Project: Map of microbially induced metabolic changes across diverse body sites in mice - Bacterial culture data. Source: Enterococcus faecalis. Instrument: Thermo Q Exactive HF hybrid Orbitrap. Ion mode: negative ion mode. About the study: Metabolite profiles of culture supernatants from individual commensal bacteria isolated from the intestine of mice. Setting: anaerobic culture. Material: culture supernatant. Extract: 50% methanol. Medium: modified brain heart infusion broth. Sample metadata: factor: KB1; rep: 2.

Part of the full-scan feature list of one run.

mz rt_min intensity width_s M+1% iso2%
132.900 0.97 1.5e4 42 - -
245.896 0.97 1.2e4 5 - -
236.816 0.98 4.9e4 8 - -
100.914 0.98 2.8e4 15 - -
253.793 0.98 2.7e4 7 - -
100.926 0.98 2.7e4 4 - -
71.014 0.98 2.6e4 4 - -
119.034 0.98 2.5e4 6 - -
115.897 0.98 2.4e4 15 - -
124.040 0.98 2.3e4 5 - -
155.011 0.98 1.8e4 5 - -
253.049 0.99 1.1e5 11 - -
153.868 0.99 4.1e4 8 - -
235.819 0.99 4.0e4 8 - -
137.024 0.99 3.1e4 8 - -
201.956 0.99 2.7e4 7 - -
194.905 0.99 2.3e4 11 - -
232.824 0.99 1.7e4 8 - -
255.790 0.99 1.5e4 6 - -
271.129 0.99 1.5e4 16 - -
197.021 0.99 1.2e4 6 - -
255.821 0.99 1.1e4 13 - -
237.816 0.99 1.1e4 8 - -
118.926 1.00 1.2e4 17 - -
61.988 1.02 4.4e4 12 - -
118.004 1.04 5.0e4 6 - -
157.011 1.04 4.8e4 8 - -
143.951 1.04 2.2e4 6 - -
247.808 1.04 1.8e4 11 - -
172.946 1.04 1.8e4 8 - -
189.949 1.04 1.6e4 7 - -
110.998 1.04 1.5e4 11 - -
93.009 1.04 1.5e4 3 - -
254.053 1.04 1.4e4 11 - -
226.829 1.04 1.3e4 33 - -
188.985 1.06 6.8e4 7 7 6
155.873 1.06 5.5e4 11 - -
203.001 1.06 4.3e4 8 7 -
59.013 1.06 2.7e4 5 - -
169.834 1.06 2.6e4 13 - -
157.872 1.07 2.0e4 9 - -
134.864 1.08 6.3e4 15 - -
134.865 1.08 3.8e4 16 - -
224.802 1.08 3.7e4 14 - -
93.009 1.08 1.4e4 7 - -
111.041 1.08 1.2e4 9 - -
142.087 1.09 5.8e4 13 - -
115.040 1.09 2.7e4 9 - -
112.017 1.09 1.7e4 11 - -
157.871 1.09 1.5e4 14 - -
359.032 1.09 1.2e4 7 - -
179.055 1.11 9.9e4 9 5 -
73.029 1.11 2.3e4 8 - -
83.025 1.11 2.2e4 6 - -
215.972 1.11 1.7e4 8 - -
429.187 1.11 1.1e4 14 - -
100.926 1.12 3.0e4 11 - -
97.029 1.12 1.2e4 9 - -
94.004 1.13 6.5e4 11 - -
90.009 1.13 6.1e4 5 - -
186.113 1.13 2.3e4 11 9 -
133.050 1.13 1.8e4 9 - -
428.184 1.14 5.3e4 12 - -
257.113 1.14 1.5e4 8 - -
102.985 1.17 4.4e4 5 - -
207.050 1.18 1.1e5 14 7 12
83.025 1.18 4.4e4 5 - -
151.947 1.18 1.5e4 21 - -
161.045 1.19 1.1e5 14 - -
131.034 1.19 6.5e4 11 - -
95.025 1.19 2.9e4 24 - -
100.914 1.19 2.2e4 8 - -
257.077 1.19 1.9e4 14 13 -
276.123 1.19 1.2e4 8 - -
143.034 1.21 2.4e4 7 - -
269.044 1.23 2.4e4 6 16 -
100.926 1.23 2.1e4 4 - -
100.926 1.26 2.2e4 20 - -
100.914 1.30 1.8e4 4 - -
111.008 1.30 1.6e4 5 - -
144.996 1.30 1.2e4 7 - -
84.009 1.31 3.1e4 7 - -
212.038 1.31 1.3e4 8 - -
244.920 1.31 1.1e4 8 - -
100.952 1.32 2.0e4 13 - -
253.793 1.32 1.7e4 19 - -
111.045 1.32 1.2e4 8 - -
155.865 1.33 2.5e4 17 - -
254.009 1.35 1.6e4 7 - -
108.045 1.36 3.5e4 6 6 -
84.009 1.36 3.4e4 3 - -
163.897 1.36 1.4e4 30 - -
169.050 1.36 1.1e4 7 - -
202.907 1.37 1.8e4 14 - -
328.808 1.38 4.1e4 24 23 13
84.009 1.40 3.6e4 4 - -
212.936 1.40 1.5e4 20 - -
255.790 1.40 1.2e4 19 - -
172.061 1.43 2.2e4 11 - -
146.927 1.45 1.7e4 13 - -
139.944 1.45 1.6e4 23 - -
246.846 1.46 1.2e4 8 - -
100.926 1.47 1.8e4 3 - -
100.914 1.49 1.8e4 4 - -
100.925 1.49 1.3e4 4 - -
257.970 1.49 1.2e4 7 - -
100.914 1.50 5.8e4 3 - -
146.927 1.50 3.6e4 3 - -
134.864 1.51 8.6e4 4 - -
100.952 1.51 7.7e4 4 11 4
115.943 1.51 4.1e4 6 11 -
115.897 1.51 2.7e4 3 - -
144.955 1.51 2.6e4 5 - -
100.926 1.51 2.2e4 5 - -
84.990 1.51 1.2e4 14 - -
154.050 1.52 5.7e4 9 7 -
174.058 1.52 4.1e4 6 8 -
238.107 1.52 3.5e4 6 17 -
144.890 1.52 2.8e4 4 - -
247.962 1.52 2.3e4 12 - -
185.962 1.52 1.9e4 16 - -
215.001 1.52 1.6e4 23 - -
100.940 1.52 1.5e4 5 - -
100.941 1.52 1.1e4 3 - -
59.996 1.52 1.1e4 4 - -
234.112 1.53 6.1e4 5 12 -
253.049 1.53 5.6e4 7 15 -
100.925 1.53 2.2e4 5 - -
305.113 1.53 1.8e4 13 21 -
271.165 1.53 1.1e4 9 - -
102.937 1.54 7.6e4 16 - -
259.107 1.54 4.1e4 17 - -
130.050 1.54 3.7e4 7 - -
151.039 1.54 3.4e4 6 - -
107.050 1.54 3.3e4 5 - -
221.044 1.54 3.2e4 7 17 -
241.107 1.54 3.0e4 7 11 -
141.019 1.54 2.6e4 28 - -
200.092 1.54 2.6e4 9 14 -
245.982 1.54 1.9e4 15 - -
132.923 1.54 1.6e4 16 - -
98.949 1.54 1.3e4 18 - -
197.045 1.54 1.2e4 5 - -
100.952 1.55 8.4e4 6 - -
191.965 1.55 5.3e4 12 13 -
204.040 1.55 4.2e4 8 - -
87.008 1.55 3.3e4 9 - -
129.055 1.55 1.5e4 23 - -
75.008 1.57 9.4e4 5 - -
156.996 1.57 1.7e4 5 - -
113.006 1.57 1.3e4 5 - -
101.024 1.57 1.2e4 13 - -
61.988 1.58 8.2e4 13 - -
248.998 1.58 2.7e4 11 - -
174.962 1.58 1.9e4 11 - -
102.019 1.58 1.9e4 11 - -
119.036 1.58 1.2e4 13 - -
262.038 1.58 1.2e4 13 - -
100.941 1.58 1.2e4 3 - -
198.076 1.58 1.1e4 11 - -
303.082 1.58 1.1e4 11 - -
190.086 1.59 6.8e4 7 11 -
382.197 1.59 6.2e4 7 21 -
136.862 1.59 5.7e4 15 - -
306.093 1.59 5.7e4 11 - -
194.905 1.59 2.1e4 15 - -
196.097 1.59 2.1e4 7 - -
255.170 1.59 1.3e4 9 - -
380.865 1.59 1.1e4 17 - -
257.113 1.60 7.3e4 8 9 -
128.035 1.60 5.4e4 21 - -
296.064 1.60 4.9e4 9 - -
257.149 1.60 4.7e4 11 17 -
166.053 1.60 3.6e4 17 - -
87.045 1.60 2.7e4 9 - -
128.928 1.60 2.5e4 21 - -
188.970 1.60 2.3e4 11 - -
298.061 1.60 2.0e4 9 - -
96.960 1.60 2.0e4 18 - -
145.050 1.60 2.0e4 11 - -
315.191 1.60 1.9e4 9 - -
124.954 1.60 1.8e4 7 - -
187.006 1.60 1.2e4 3 - -
142.050 1.60 1.2e4 15 - -
187.941 1.61 6.3e4 19 - -
155.873 1.61 3.1e4 16 - -
172.954 1.61 1.9e4 11 - -
177.022 1.61 1.8e4 5 - -
228.032 1.61 1.6e4 12 - -
246.004 1.61 1.4e4 10 - -
69.009 1.61 1.4e4 10 - -
229.936 1.61 1.3e4 15 - -
134.865 1.62 8.8e4 13 - -
115.943 1.62 3.5e4 5 - -
130.087 1.62 2.9e4 9 - -
202.928 1.62 1.3e4 11 - -
402.165 1.62 1.1e4 5 - -
237.978 1.63 3.8e4 4 - -
137.035 1.63 3.0e4 15 - -
136.861 1.63 1.7e4 15 - -
269.916 1.63 1.6e4 5 - -
149.045 1.63 1.2e4 9 - -
148.952 1.64 9.1e4 23 - -
144.066 1.64 7.9e4 8 5 -
115.897 1.64 4.1e4 6 - -
144.890 1.64 2.9e4 6 - -
155.034 1.64 2.7e4 7 - -
229.082 1.64 2.4e4 8 - -
83.930 1.64 1.8e4 22 - -
412.052 1.64 1.2e4 24 - -
202.107 1.65 8.5e4 9 - -
168.066 1.65 2.3e4 7 - -
301.175 1.65 2.1e4 23 - -
113.024 1.65 1.6e4 14 - -
382.862 1.65 1.1e4 15 - -
204.032 1.65 1.1e4 8 - -
232.931 1.66 3.0e4 15 - -
204.069 1.66 1.9e4 7 - -
433.101 1.66 1.8e4 5 - -
345.111 1.66 1.5e4 5 - -
320.079 1.66 1.2e4 4 - -
100.914 1.68 9.2e4 7 - -
196.004 1.68 3.5e4 6 - -
344.123 1.68 3.0e4 12 23 -
129.016 1.68 2.8e4 5 - -
281.123 1.68 2.7e4 18 - -
155.939 1.68 2.4e4 26 - -
169.043 1.68 2.4e4 5 - -
279.023 1.68 1.7e4 4 - -
323.012 1.68 1.5e4 5 - -
116.995 1.68 1.5e4 3 - -
220.097 1.68 1.4e4 8 - -
210.076 1.68 1.4e4 9 - -
216.087 1.68 1.4e4 12 - -
196.060 1.68 1.3e4 8 - -
130.033 1.68 1.3e4 7 - -
170.045 1.68 1.2e4 6 - -
100.952 1.69 8.5e4 3 - -
345.020 1.69 6.9e4 4 13 11
257.022 1.69 5.9e4 5 12 -
94.029 1.69 3.6e4 5 - -
57.975 1.69 2.3e4 12 - -
243.097 1.69 2.1e4 8 - -
272.931 1.69 1.4e4 6 - -
137.966 1.69 1.4e4 25 - -
233.065 1.69 1.3e4 8 - -
374.970 1.69 1.3e4 6 - -
331.095 1.69 1.1e4 5 - -
334.844 1.70 2.2e4 7 - -
367.002 1.70 1.5e4 4 - -
116.995 1.71 5.1e4 2 - -
117.042 1.71 4.1e4 3 - -
332.847 1.71 2.2e4 7 - -
109.933 1.71 1.8e4 24 - -
120.996 1.71 1.6e4 8 - -
116.035 1.72 1.0e5 9 - -
268.025 1.72 4.6e4 5 8 -
115.897 1.72 2.4e4 11 - -
98.024 1.72 1.8e4 11 - -
117.042 1.73 9.3e4 3 - -
100.952 1.73 6.9e4 4 - -
117.043 1.73 5.5e4 3 - -
146.927 1.73 3.6e4 9 - -
312.014 1.73 1.5e4 5 - -
117.009 1.73 1.5e4 3 - -
137.891 1.73 1.2e4 15 - -
100.940 1.73 1.2e4 8 - -
117.008 1.73 1.2e4 4 - -
100.914 1.74 5.8e4 3 - -
135.894 1.74 3.7e4 16 - -
144.891 1.74 1.9e4 5 - -
131.043 1.74 1.7e4 5 - -
273.977 1.75 2.6e4 9 - -
185.006 1.76 4.7e4 10 - -
93.009 1.76 3.6e4 16 - -
117.010 1.76 1.8e4 5 - -
117.008 1.76 1.7e4 3 - -
117.027 1.76 1.6e4 11 - -
241.883 1.77 1.3e4 10 - -
257.946 1.77 1.1e4 10 - -
85.065 1.78 7.5e4 9 - -
288.029 1.78 5.3e4 12 14 -
273.000 1.78 3.9e4 7 13 -
167.836 1.80 7.3e4 28 - -
277.859 1.80 5.4e4 11 - -
279.856 1.80 5.0e4 11 - -
214.949 1.80 2.3e4 11 - -
132.899 1.80 1.7e4 15 - -
199.941 1.80 1.6e4 8 - -
184.934 1.80 1.2e4 16 - -
169.833 1.81 6.3e4 28 - -
217.944 1.81 5.3e4 10 11 -
139.001 1.81 4.7e4 14 - -
271.078 1.81 3.6e4 9 15 -
213.993 1.81 3.1e4 7 - -
171.831 1.81 2.7e4 28 - -
171.830 1.81 2.0e4 16 - -
281.853 1.81 1.5e4 13 - -
226.801 1.81 1.4e4 29 - -
227.012 1.82 3.5e4 8 10 -
312.835 1.82 2.6e4 14 33 -
133.050 1.82 2.2e4 14 - -
199.058 1.82 2.2e4 16 - -
144.891 1.82 1.2e4 5 - -
114.934 1.82 1.2e4 4 - -
85.065 1.83 9.6e4 3 6 -
328.060 1.83 8.6e4 5 15 -
131.099 1.83 4.3e4 7 9 -
284.931 1.83 2.0e4 14 - -
314.045 1.83 1.8e4 5 - -
231.995 1.83 1.7e4 8 - -
74.033 1.83 1.6e4 12 - -
100.040 1.84 3.4e4 3 - -
174.977 1.84 1.8e4 15 - -
263.149 1.84 1.6e4 6 - -
100.926 1.84 1.5e4 4 - -
153.868 1.84 1.4e4 9 - -
296.966 1.84 1.2e4 9 - -
216.980 1.85 2.0e4 8 - -
89.008 1.86 5.0e4 4 - -
245.982 1.86 4.1e4 4 - -
89.039 1.86 3.8e4 3 - -
271.998 1.86 2.9e4 4 - -
100.926 1.86 2.3e4 5 - -
287.014 1.86 2.0e4 5 21 -
271.962 1.86 1.3e4 5 - -
224.016 1.86 1.3e4 16 - -
85.065 1.87 1.1e5 5 - -
89.040 1.87 9.8e4 3 - -
93.009 1.87 2.4e4 3 - -
144.029 1.88 1.0e5 8 6 -
87.008 1.88 3.0e4 3 - -
100.925 1.88 1.9e4 11 - -
226.071 1.89 9.9e4 7 12 -
83.025 1.89 5.1e4 6 - -
125.024 1.89 1.9e4 13 - -
179.055 1.89 1.4e4 3 - -
89.249 1.89 1.1e4 3 - -
245.006 1.90 1.8e4 7 - -
147.044 1.90 1.6e4 15 - -
229.032 1.91 8.2e4 9 11 -
100.040 1.91 5.1e4 7 5 -
131.043 1.91 3.4e4 5 - -
90.028 1.93 3.2e4 3 - -
145.959 1.93 1.9e4 32 - -
221.102 1.93 1.6e4 9 - -
88.800 1.93 1.3e4 4 - -
117.028 1.93 1.2e4 13 - -
372.834 1.93 1.1e4 20 - -
89.018 1.94 3.4e4 4 - -
89.028 1.94 3.3e4 4 - -
186.954 1.95 5.6e4 51 - -
89.031 1.95 4.2e4 3 - -
89.017 1.95 3.3e4 5 - -
215.037 1.95 2.6e4 32 - -
89.018 1.96 4.7e4 5 - -
88.800 1.96 2.2e4 3 - -
89.249 1.96 1.9e4 5 - -
85.999 1.96 1.7e4 7 - -
273.000 1.96 1.1e4 2 - -
89.031 1.97 4.3e4 3 - -
89.018 1.97 3.8e4 3 - -
89.029 1.98 4.9e4 11 - -
91.003 1.99 1.0e5 7 - -
144.066 1.99 1.0e5 13 6 -
234.819 1.99 4.4e4 24 - -
527.248 1.99 4.1e4 19 30 -
356.861 1.99 4.0e4 25 - -
243.084 1.99 2.9e4 15 - -
400.886 1.99 2.7e4 15 - -
201.858 1.99 2.1e4 62 - -
229.028 1.99 2.1e4 8 - -
190.953 1.99 1.5e4 10 - -
215.885 1.99 1.2e4 6 - -
116.928 2.00 8.0e4 5 - -
236.816 2.01 1.5e4 22 - -
412.052 2.02 1.6e4 8 - -
88.800 2.02 1.5e4 3 - -
188.092 2.02 1.3e4 9 - -
87.008 2.03 7.4e4 40 - -
179.055 2.03 4.0e4 41 - -
235.819 2.03 1.5e4 4 - -
288.873 2.03 1.4e4 45 - -
213.888 2.03 1.4e4 11 - -
75.008 2.03 1.3e4 11 - -
242.975 2.03 1.1e4 15 - -
357.861 2.03 1.1e4 5 - -
89.245 2.04 1.1e4 8 - -
83.025 2.05 7.2e4 13 - -
71.013 2.05 3.0e4 20 - -
240.977 2.05 2.5e4 79 - -
409.052 2.05 1.2e4 4 - -
100.952 2.06 2.2e4 4 - -
100.925 2.06 2.0e4 8 - -
89.249 2.06 1.8e4 6 - -
131.099 2.06 1.5e4 11 - -
88.803 2.06 1.3e4 8 - -
230.102 2.07 3.2e4 11 16 -
141.019 2.07 1.4e4 14 - -
89.029 2.08 6.2e4 6 - -
